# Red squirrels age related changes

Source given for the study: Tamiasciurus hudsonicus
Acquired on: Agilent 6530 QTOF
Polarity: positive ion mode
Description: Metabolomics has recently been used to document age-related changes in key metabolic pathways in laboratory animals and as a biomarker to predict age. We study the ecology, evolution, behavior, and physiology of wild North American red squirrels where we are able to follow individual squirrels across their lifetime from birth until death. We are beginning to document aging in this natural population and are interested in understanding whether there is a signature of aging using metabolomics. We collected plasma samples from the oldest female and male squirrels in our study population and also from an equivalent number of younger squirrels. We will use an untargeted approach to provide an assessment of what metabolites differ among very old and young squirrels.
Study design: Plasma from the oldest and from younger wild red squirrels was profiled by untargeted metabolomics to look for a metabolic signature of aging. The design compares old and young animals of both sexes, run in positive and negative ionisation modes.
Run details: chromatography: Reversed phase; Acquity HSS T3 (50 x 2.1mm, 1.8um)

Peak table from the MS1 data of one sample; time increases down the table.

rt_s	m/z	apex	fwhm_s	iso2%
1351	379.279	7.7e3	3	-
1351	197.120	7.4e3	2	-
1351	590.304	3.1e3	2	-
1352	512.460	1.3e4	3	-
1352	372.311	6.7e3	3	-
1352	263.236	6.1e3	3	-
1352	283.641	3.7e3	3	-
1352	582.545	3.6e3	3	-
1352	998.698	3.3e3	3	-
1352	256.264	4.8e3	3	-
1353	415.283	2.2e4	9	-
1353	341.181	8.8e3	3	-
1353	393.299	8.1e3	9	-
1353	538.481	8.1e3	3	-
1353	413.274	5.1e3	3	-
1353	413.767	3.9e3	3	-
1353	414.273	3.4e3	3	-
1353	444.338	3.2e3	4	-
1353	260.658	1.2e4	3	-
1353	654.337	7.3e3	3	-
1353	608.559	6.9e3	4	-
1353	359.154	6.7e3	3	-
1353	710.399	5.1e3	3	-
1353	325.218	4.8e3	4	-
1353	411.771	4.6e3	3	-
1353	269.644	4.4e3	4	-
1353	970.701	4.0e3	5	-
1353	682.373	3.8e3	4	-
1353	690.431	3.7e3	5	-
1353	361.153	3.3e3	2	-
1354	399.769	1.6e4	3	-
1354	595.401	1.2e4	3	18
1354	333.152	7.9e3	4	-
1354	613.377	7.9e3	2	-
1354	520.339	6.3e3	3	-
1354	301.208	5.5e3	4	-
1354	293.664	5.3e3	3	-
1354	281.244	4.9e3	7	-
1354	562.306	3.7e3	3	-
1354	798.526	3.3e3	3	-
1354	461.325	2.2e4	4	-
1354	440.315	1.7e4	3	-
1354	351.254	1.4e4	4	-
1354	557.380	1.2e4	9	-
1354	462.317	9.8e3	3	-
1354	323.202	9.0e3	4	-
1354	159.093	8.1e3	4	-
1354	555.366	7.2e3	10	-
1354	577.397	5.3e3	4	-
1354	688.419	4.8e3	4	-
1354	666.433	3.7e3	4	-
1354	283.262	3.6e3	10	-
1355	467.372	1.1e4	4	-
1355	305.245	9.3e3	10	-
1355	223.168	5.8e3	4	-
1355	479.345	5.0e3	5	-
1355	449.348	3.5e3	8	-
1355	647.441	3.3e3	11	-
1355	311.256	8.2e3	3	-
1355	634.573	8.0e3	4	-
1355	361.272	4.8e3	4	-
1355	405.273	4.0e3	2	-
1355	447.337	3.7e3	8	-
1356	528.344	1.7e4	5	-
1356	420.775	8.6e3	2	-
1356	984.684	3.3e3	4	-
1356	543.844	8.9e3	2	-
1356	964.657	5.5e3	3	-
1356	290.649	5.3e3	3	-
1356	419.315	4.4e3	5	-
1356	619.293	4.2e3	3	-
1356	940.654	4.1e3	3	-
1356	939.648	4.1e3	3	-
1356	987.679	3.1e3	2	-
1357	331.225	1.1e4	3	-
1357	441.302	9.3e3	4	-
1357	359.256	6.3e3	3	-
1357	604.313	5.7e3	4	-
1357	356.284	3.8e3	2	-
1357	399.308	2.1e4	3	-
1357	408.774	1.7e4	3	-
1357	536.383	1.2e4	3	-
1357	558.364	9.4e3	3	-
1357	417.298	8.0e3	8	-
1357	537.394	7.6e3	6	-
1357	614.344	6.2e3	4	-
1357	660.590	6.0e3	4	-
1357	297.276	5.9e3	4	-
1357	385.272	5.9e3	6	-
1357	816.537	4.6e3	3	42
1357	309.152	4.5e3	4	-
1358	610.576	1.9e4	4	11
1358	311.153	1.8e4	4	34
1358	334.205	1.5e4	3	-
1358	475.341	1.3e4	7	-
1358	704.448	1.3e4	3	19
1358	494.365	1.1e4	5	-
1358	255.231	1.1e4	4	-
1358	650.439	9.7e3	3	23
1358	335.253	8.8e3	5	-
1358	350.176	7.8e3	4	-
1358	336.175	7.7e3	4	-
1358	339.189	5.4e3	3	-
1358	672.421	5.1e3	4	-
1358	429.302	4.6e3	4	-
1358	301.142	4.4e3	12	-
1358	356.174	3.7e3	3	-
1358	237.220	3.5e3	3	-
1358	277.212	3.2e3	4	-
1358	167.606	3.1e3	4	-
1358	437.320	3.0e3	5	-
1358	569.376	3.0e3	2	-
1358	516.362	1.2e4	4	-
1358	309.235	5.0e3	5	-
1358	570.447	4.7e3	3	-
1358	682.407	4.6e3	3	-
1358	634.463	3.4e3	5	-
1358	449.337	3.2e3	3	-
1359	575.409	2.2e4	4	26
1359	619.439	1.6e4	3	-
1359	273.666	1.4e4	3	-
1359	663.463	1.3e4	3	-
1359	435.291	1.3e4	3	-
1359	517.381	1.1e4	4	-
1359	707.489	1.1e4	3	15
1359	413.304	8.4e3	2	-
1359	751.516	6.8e3	4	-
1359	282.653	5.5e3	2	-
1359	614.471	4.5e3	4	-
1359	459.325	4.3e3	5	-
1359	477.359	4.1e3	6	-
1359	462.332	3.6e3	4	-
1359	658.508	3.4e3	2	-
1359	365.264	3.2e3	2	-
1359	839.568	3.2e3	4	-
1359	559.395	2.2e4	7	-
1359	331.284	1.9e4	2	-
1359	540.498	1.6e4	3	-
1359	491.369	1.6e4	12	-
1359	879.740	1.4e4	3	24
1359	313.273	1.2e4	3	-
1359	671.573	9.9e3	4	21
1359	463.340	9.1e3	5	-
1359	633.468	8.3e3	4	-
1359	485.327	8.1e3	5	-
1359	466.334	8.1e3	4	-
1359	321.241	7.3e3	2	-
1359	453.334	5.9e3	3	-
1359	369.350	5.7e3	13	-
1359	282.275	5.1e3	3	-
1359	641.436	4.7e3	2	-
1359	638.405	4.4e3	4	-
1359	205.632	4.4e3	2	-
1359	350.263	4.2e3	2	-
1359	522.595	4.2e3	3	-
1359	542.373	4.0e3	2	-
1359	635.475	3.9e3	3	-
1359	615.458	3.8e3	6	-
1359	431.310	3.7e3	3	-
1359	643.425	3.7e3	3	-
1359	905.754	3.5e3	4	-
1359	877.720	3.1e3	3	-
1359	579.410	3.1e3	6	-
1359	173.961	3.0e3	13	-
1360	145.954	1.1e4	21	-
1360	379.284	9.2e3	2	-
1360	185.119	9.1e3	3	-
1360	349.274	6.3e3	3	-
1360	455.316	6.3e3	3	-
1360	403.287	5.1e3	2	-
1360	287.236	4.5e3	3	-
1360	624.591	3.1e3	3	-
1360	662.608	2.3e4	3	16
1360	446.800	8.2e3	3	-
1360	535.849	3.5e3	8	-
1361	311.163	1.5e4	4	-
1361	289.650	7.0e3	5	-
1361	312.161	6.5e3	4	-
1361	544.847	4.7e3	5	-
1361	808.033	1.5e4	4	-
1361	551.334	9.3e3	3	-
1361	813.013	5.2e3	4	-
1361	550.831	3.8e3	3	-
1361	292.149	3.5e3	4	-
1361	810.519	3.3e3	3	-
1361	811.010	3.0e3	4	-
1362	814.012	1.5e4	4	-
1362	548.830	4.9e3	4	-
1363	290.649	2.0e4	5	-
1363	808.538	1.3e4	4	-
1363	291.649	9.5e3	5	-
1363	504.309	1.4e4	3	-
1363	619.295	9.3e3	5	18
1363	522.820	4.1e3	3	-
1363	783.999	3.1e3	3	-
1364	433.782	2.0e4	3	-
1364	638.607	1.6e4	3	13
1364	385.166	7.8e3	3	-
1364	399.325	4.6e3	4	-
1364	387.167	3.1e3	2	-
